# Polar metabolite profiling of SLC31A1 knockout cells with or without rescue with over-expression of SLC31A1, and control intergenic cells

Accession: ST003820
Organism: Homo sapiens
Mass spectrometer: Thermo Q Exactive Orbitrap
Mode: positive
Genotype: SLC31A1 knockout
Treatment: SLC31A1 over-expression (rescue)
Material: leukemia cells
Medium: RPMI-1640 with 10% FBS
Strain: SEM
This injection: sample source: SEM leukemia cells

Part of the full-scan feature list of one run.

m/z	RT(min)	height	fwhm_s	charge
174.033	5.89	2.3e5	13	-
456.918	5.89	2.2e5	24	-
162.076	5.92	3.6e6	27	-
125.082	5.92	1.1e6	24	-
468.390	5.92	4.3e5	73	-
214.131	5.92	4.1e5	33	-
808.585	5.92	3.9e5	52	1
164.067	5.92	3.4e5	24	-
763.602	5.92	3.0e5	22	-
250.051	5.92	2.8e5	54	-
187.071	5.94	3.1e6	21	1
98.071	5.94	2.9e6	6	-
137.082	5.94	2.5e6	6	-
101.071	5.94	2.4e6	6	-
97.076	5.94	2.2e6	6	-
836.916	5.94	2.0e6	8	-
140.082	5.94	1.9e6	6	-
111.092	5.94	1.8e6	6	-
151.098	5.94	1.7e6	8	-
122.071	5.94	1.6e6	22	-
106.086	5.94	1.5e6	21	-
110.071	5.94	1.4e6	11	-
309.065	5.94	1.4e6	8	-
154.097	5.94	1.3e6	6	-
118.120	5.94	1.3e6	16	-
136.087	5.94	1.2e6	8	-
163.098	5.94	1.1e6	6	-
184.064	5.94	1.0e6	17	-
179.093	5.94	9.6e5	6	-
169.108	5.94	9.2e5	11	-
193.108	5.94	8.8e5	8	-
132.098	5.94	8.8e5	21	-
126.066	5.94	8.8e5	57	-
149.082	5.94	8.7e5	8	-
85.076	5.94	8.4e5	11	-
139.098	5.94	8.2e5	6	-
123.066	5.94	8.2e5	11	-
215.139	5.94	8.1e5	91	-
184.073	5.94	8.0e5	30	-
155.093	5.94	7.9e5	6	-
166.097	5.94	7.9e5	172	-
181.108	5.94	7.6e5	13	-
175.098	5.94	7.5e5	10	-
234.134	5.94	7.3e5	13	-
87.092	5.94	7.3e5	6	-
138.103	5.94	7.2e5	10	-
150.103	5.94	7.1e5	11	-
127.087	5.94	6.9e5	6	-
168.113	5.94	6.8e5	8	-
115.087	5.94	6.7e5	6	-
170.092	5.94	6.4e5	6	-
184.170	5.94	6.2e5	11	-
167.093	5.94	6.2e5	11	-
165.113	5.94	6.0e5	14	-
138.066	5.94	6.0e5	21	-
232.119	5.94	5.5e5	6	-
114.066	5.94	5.4e5	8	-
195.088	5.94	5.3e5	24	-
148.087	5.94	5.3e5	10	-
184.108	5.94	5.0e5	46	-
200.103	5.94	4.9e5	91	-
512.416	5.94	4.8e5	40	-
598.299	5.94	4.6e5	48	1
852.890	5.94	4.6e5	10	-
145.097	5.94	4.5e5	16	-
156.077	5.94	4.4e5	36	-
177.113	5.94	4.3e5	22	-
289.212	5.94	4.2e5	30	-
206.103	5.94	4.2e5	14	-
157.097	5.94	4.1e5	73	-
178.108	5.94	4.0e5	24	-
239.149	5.94	3.9e5	43	-
838.915	5.94	3.8e5	29	-
380.337	5.94	3.8e5	49	-
113.054	5.94	3.7e5	16	-
172.108	5.94	3.6e5	40	-
248.113	5.94	3.6e5	21	-
344.299	5.94	3.6e5	33	-
191.093	5.94	3.4e5	52	-
109.076	5.94	3.4e5	43	-
89.071	5.94	3.1e5	13	-
244.119	5.94	3.0e5	40	-
135.066	5.94	3.0e5	14	-
332.146	5.94	2.8e5	11	-
441.947	5.94	2.7e5	17	-
234.097	5.94	2.7e5	33	-
176.139	5.94	2.7e5	21	-
242.114	5.94	2.6e5	24	-
118.055	5.94	2.5e5	17	-
630.050	5.94	2.5e5	30	-
356.147	5.94	2.5e5	57	-
192.124	5.94	2.4e5	13	-
144.077	5.94	2.1e5	13	-
74.087	5.94	2.1e5	19	-
118.226	5.94	2.0e5	14	-
118.079	5.97	1.1e6	14	-
319.223	5.97	9.6e5	33	1
703.575	5.97	8.6e5	41	-
133.099	5.97	6.6e5	21	-
347.218	5.97	6.1e5	40	-
810.600	5.97	5.3e5	40	-
240.142	5.97	3.8e5	59	-
80.049	5.97	2.4e5	27	-
747.609	5.97	2.4e5	10	-
228.123	5.97	2.3e5	44	-
118.090	6.00	3.4e6	17	1
118.078	6.00	7.2e5	22	-
91.107	6.00	6.0e5	19	-
123.040	6.00	4.8e5	41	-
138.122	6.00	3.4e5	22	-
163.079	6.00	2.5e5	22	-
193.159	6.00	2.2e5	30	-
127.073	6.02	2.9e6	16	-
284.070	6.02	2.9e6	8	-
118.092	6.02	1.8e6	16	-
132.097	6.02	1.1e6	33	-
154.061	6.02	1.0e6	19	-
118.076	6.02	5.2e5	11	-
118.096	6.02	5.1e5	17	-
154.072	6.02	4.1e5	8	-
118.102	6.02	2.9e5	17	-
221.035	6.02	2.5e5	10	-
258.109	6.02	2.3e5	44	-
323.727	6.02	2.2e5	21	-
217.082	6.05	2.0e6	33	1
118.052	6.05	1.5e6	10	-
118.093	6.05	1.1e6	13	-
132.107	6.05	9.1e5	16	-
784.585	6.05	4.4e5	27	-
132.111	6.05	3.6e5	17	-
804.944	6.05	3.2e5	38	-
112.039	6.05	2.5e5	111	-
128.143	6.05	2.3e5	24	-
235.165	6.07	2.7e6	16	1
137.046	6.07	9.1e5	38	-
515.308	6.07	5.4e5	54	-
132.142	6.07	3.3e5	43	-
119.083	6.10	2.3e6	19	1
118.121	6.10	1.6e6	17	-
370.234	6.10	8.7e5	25	1
118.072	6.10	8.6e5	11	-
408.972	6.10	7.4e5	25	-
118.094	6.10	6.2e5	24	-
118.100	6.10	6.2e5	17	-
352.321	6.10	5.5e5	106	-
155.107	6.10	4.3e5	89	-
782.569	6.10	3.7e5	38	-
216.098	6.10	2.8e5	60	-
175.071	6.10	2.6e5	14	-
235.082	6.10	2.6e5	49	-
173.136	6.10	2.6e5	35	-
130.159	6.13	2.5e6	84	-
759.573	6.13	3.9e5	49	-
118.116	6.13	2.6e5	16	-
248.149	6.13	2.5e5	22	-
316.231	6.13	2.4e5	17	-
104.053	6.15	1.2e6	6	-
118.053	6.15	1.1e6	19	-
140.068	6.15	4.1e5	24	-
136.097	6.15	3.2e5	25	-
260.124	6.15	2.7e5	62	-
174.149	6.15	2.0e5	52	-
102.128	6.18	1.1e6	17	-
436.143	6.18	9.2e5	41	-
174.124	6.18	4.0e5	19	-
212.164	6.18	3.7e5	124	-
150.066	6.18	3.6e5	43	-
90.066	6.21	1.4e6	14	-
119.084	6.21	9.6e5	11	-
154.072	6.21	5.2e5	19	-
388.244	6.21	4.4e5	43	-
218.066	6.21	2.7e5	14	-
504.321	6.21	2.3e5	24	-
217.104	6.23	1.1e6	21	-
259.202	6.23	7.9e5	27	-
171.028	6.23	3.2e5	14	-
188.128	6.23	2.5e5	14	-
400.210	6.23	2.3e5	19	-
239.106	6.23	2.1e5	29	-
239.086	6.26	1.9e6	22	-
194.129	6.26	6.8e5	21	-
102.066	6.26	6.1e5	16	-
284.070	6.26	2.6e5	22	-
563.027	6.26	2.2e5	11	-
313.176	6.29	3.0e5	76	-
195.123	6.29	2.3e5	45	-
226.180	6.31	7.6e5	102	-
159.091	6.31	5.3e5	17	-
200.164	6.31	2.7e5	57	-
116.045	6.31	2.5e5	13	-
145.072	6.34	1.8e6	11	-
162.112	6.34	1.2e6	24	-
314.220	6.34	1.1e6	25	2
146.060	6.34	8.0e5	19	-
159.082	6.34	4.9e5	33	-
214.180	6.34	3.9e5	106	-
201.135	6.34	3.8e5	21	-
144.081	6.34	3.6e5	22	-
222.147	6.34	3.5e5	32	-
163.644	6.34	3.1e5	16	-
151.057	6.34	3.1e5	11	-
200.134	6.34	3.0e5	17	-
173.056	6.34	2.8e5	24	-
172.097	6.34	2.3e5	37	-
243.207	6.34	2.0e5	76	-
112.063	6.34	2.0e5	11	-
143.081	6.37	3.7e6	19	-
109.063	6.37	2.5e6	22	-
185.064	6.37	2.0e6	17	-
414.189	6.37	1.6e6	33	1
183.076	6.37	1.0e6	22	-
282.120	6.37	8.3e5	16	-
157.072	6.37	6.5e5	21	-
159.069	6.37	5.7e5	14	-
140.044	6.37	5.3e5	25	-
178.123	6.37	4.3e5	51	-
139.087	6.37	4.2e5	29	-
121.069	6.37	4.1e5	32	-
155.093	6.37	3.9e5	27	-
171.149	6.37	3.7e5	114	-
155.075	6.37	3.6e5	22	-
372.186	6.37	3.5e5	35	-
196.108	6.37	3.2e5	49	-
132.081	6.37	3.1e5	19	-
232.119	6.37	3.1e5	17	-
206.134	6.37	2.7e5	21	-
336.326	6.37	2.7e5	52	-
87.026	6.37	2.6e5	8	-
289.137	6.37	2.4e5	17	-
141.077	6.37	2.4e5	17	-
570.268	6.37	2.3e5	62	-
270.119	6.37	2.2e5	13	-
117.066	6.37	2.2e5	21	-
342.131	6.37	2.1e5	8	-
279.159	6.37	2.1e5	16	-
221.113	6.37	2.1e5	40	-
232.129	6.37	2.0e5	13	-
275.124	6.37	2.0e5	11	-
118.123	6.39	3.1e6	16	-
104.053	6.39	2.8e6	22	-
155.069	6.39	1.8e6	22	-
118.065	6.39	5.3e5	19	-
228.098	6.39	4.6e5	32	-
138.076	6.39	2.9e5	40	-
159.085	6.39	2.8e5	8	-
254.102	6.39	2.4e5	62	-
158.068	6.42	2.0e6	22	-
287.233	6.42	1.9e6	35	-
156.065	6.42	4.4e5	35	-
155.045	6.42	3.1e5	19	-
315.209	6.42	2.9e5	16	-
100.050	6.42	2.6e5	16	-
156.067	6.42	2.5e5	21	-
218.150	6.42	2.1e5	29	-
228.196	6.45	2.4e6	108	-
172.072	6.45	1.5e6	16	-
414.225	6.45	8.3e5	29	1
261.181	6.45	7.5e5	30	-
311.119	6.45	6.7e5	17	-
107.065	6.45	4.7e5	22	-
250.129	6.45	2.9e5	30	-
344.299	6.45	2.5e5	48	-
125.071	6.47	3.2e6	19	1
155.081	6.47	3.1e6	38	-
72.044	6.47	2.4e6	30	-
138.055	6.47	1.4e6	24	-
331.206	6.47	7.6e5	29	-
137.071	6.47	5.7e5	54	-
174.033	6.47	4.7e5	14	-
90.058	6.47	3.0e5	24	-
177.066	6.47	2.7e5	24	-
156.079	6.47	2.7e5	10	-
331.384	6.47	2.6e5	21	-
119.126	6.47	2.2e5	11	-
134.070	6.47	2.1e5	24	-
117.102	6.47	2.0e5	43	-
142.097	6.50	9.4e5	24	-
128.107	6.50	3.3e5	84	-
200.066	6.50	2.1e5	10	-
182.092	6.52	1.1e6	35	-
218.175	6.52	5.9e5	27	-
584.283	6.52	5.5e5	14	-
331.249	6.52	4.6e5	22	-
391.208	6.52	4.3e5	25	-
237.196	6.52	4.0e5	57	-
144.085	6.52	3.1e5	21	-
328.187	6.52	2.7e5	25	-
369.179	6.52	2.6e5	22	-
225.123	6.52	2.3e5	57	-
366.176	6.52	2.2e5	24	-
210.149	6.52	2.1e5	25	-
331.064	6.52	2.1e5	19	-
353.205	6.55	3.2e6	21	1
150.112	6.55	1.1e6	14	-
164.082	6.55	3.7e5	83	-
141.071	6.55	3.6e5	18	-
90.052	6.55	2.7e5	27	-
82.805	6.55	2.2e5	27	-
170.117	6.58	6.2e5	38	-
159.070	6.60	6.0e5	33	-
450.186	6.60	4.5e5	24	-
244.093	6.60	3.9e5	19	-
371.131	6.60	3.5e5	19	-
185.073	6.60	3.3e5	18	-
193.159	6.60	2.3e5	22	-
279.159	6.60	2.1e5	14	-
147.076	6.63	1.5e6	18	-
95.060	6.63	8.4e5	40	-
160.074	6.63	6.6e5	33	-
237.054	6.63	2.9e5	22	-
262.025	6.63	2.1e5	18	-
198.185	6.63	2.1e5	51	-
158.081	6.66	1.2e6	21	-
440.944	6.66	1.1e6	46	-
323.225	6.66	9.6e5	21	-
119.081	6.66	6.3e5	33	-
263.050	6.66	5.6e5	14	-
142.063	6.66	5.1e5	18	-
307.212	6.66	4.0e5	13	-
182.067	6.68	5.6e5	18	-
224.113	6.68	5.1e5	21	-
159.085	6.68	2.8e5	14	-
193.118	6.68	2.7e5	14	-
141.073	6.68	2.3e5	11	-
186.160	6.71	8.8e5	46	-
102.091	6.71	3.8e5	14	-
185.201	6.71	2.3e5	16	-
153.102	6.71	2.0e5	33	-
204.134	6.74	4.1e5	19	-
103.955	6.74	2.6e5	51	-
176.128	6.74	2.5e5	11	-
397.245	6.76	3.0e6	11	1
236.149	6.76	1.0e6	25	1
375.213	6.76	7.0e5	25	1
405.260	6.76	5.8e5	11	-
199.126	6.76	5.2e5	11	-
323.727	6.76	3.9e5	19	-
199.001	6.76	3.8e5	35	-
456.917	6.76	2.4e5	40	-
175.090	6.76	2.3e5	13	-
128.953	6.76	2.0e5	22	-
158.154	6.79	2.6e6	21	1
152.057	6.79	1.8e6	14	-
185.092	6.79	1.8e6	45	1
205.104	6.79	7.1e5	14	-
286.105	6.79	5.3e5	30	-
174.039	6.79	3.3e5	13	-
227.086	6.82	3.9e6	16	1
145.072	6.82	5.1e5	16	-
501.292	6.82	4.2e5	14	-
167.048	6.82	3.6e5	22	-
570.268	6.82	3.2e5	14	-
333.223	6.84	3.0e5	8	-
175.108	6.87	1.6e6	13	-
225.085	6.87	1.5e6	11	-
355.184	6.87	1.2e6	11	1
230.654	6.87	7.4e5	30	-
243.060	6.87	3.8e5	18	-
181.028	6.87	3.8e5	27	-
413.240	6.87	3.7e5	10	-
389.122	6.87	3.6e5	10	-
177.088	6.87	3.6e5	14	-
117.066	6.87	2.9e5	32	-
132.095	6.87	2.8e5	13	-
284.099	6.87	2.2e5	46	-
146.165	6.90	3.0e6	29	-
219.098	6.90	2.8e6	10	-
165.051	6.90	2.6e6	38	-
347.218	6.90	2.4e6	10	1
204.044	6.90	2.3e6	25	-
328.160	6.90	1.4e6	10	-
198.087	6.90	1.3e6	19	-
229.155	6.90	7.2e5	22	-
529.287	6.90	7.0e5	13	-
357.116	6.90	7.0e5	6	-
601.335	6.90	6.3e5	13	1
487.277	6.90	6.2e5	16	-
335.106	6.90	5.7e5	11	-
836.916	6.90	5.6e5	5	-
166.123	6.90	4.5e5	13	-
266.123	6.90	4.3e5	24	-
315.192	6.90	4.0e5	21	-
343.187	6.90	3.8e5	8	-
206.077	6.90	3.6e5	24	-
257.097	6.90	3.5e5	13	-
101.107	6.90	3.5e5	27	-
149.100	6.90	3.4e5	29	-
413.142	6.90	3.3e5	8	-
432.032	6.90	3.2e5	21	-
284.197	6.90	2.7e5	37	-
112.112	6.90	2.2e5	38	-
239.106	6.92	2.4e6	10	-
241.079	6.92	2.0e6	10	-
339.189	6.92	1.8e6	6	-
473.297	6.92	1.5e6	10	1
160.097	6.92	1.3e6	19	-
186.087	6.92	6.6e5	16	-
331.187	6.92	5.3e5	10	-
317.188	6.92	5.1e5	6	-
147.092	6.92	4.6e5	16	-
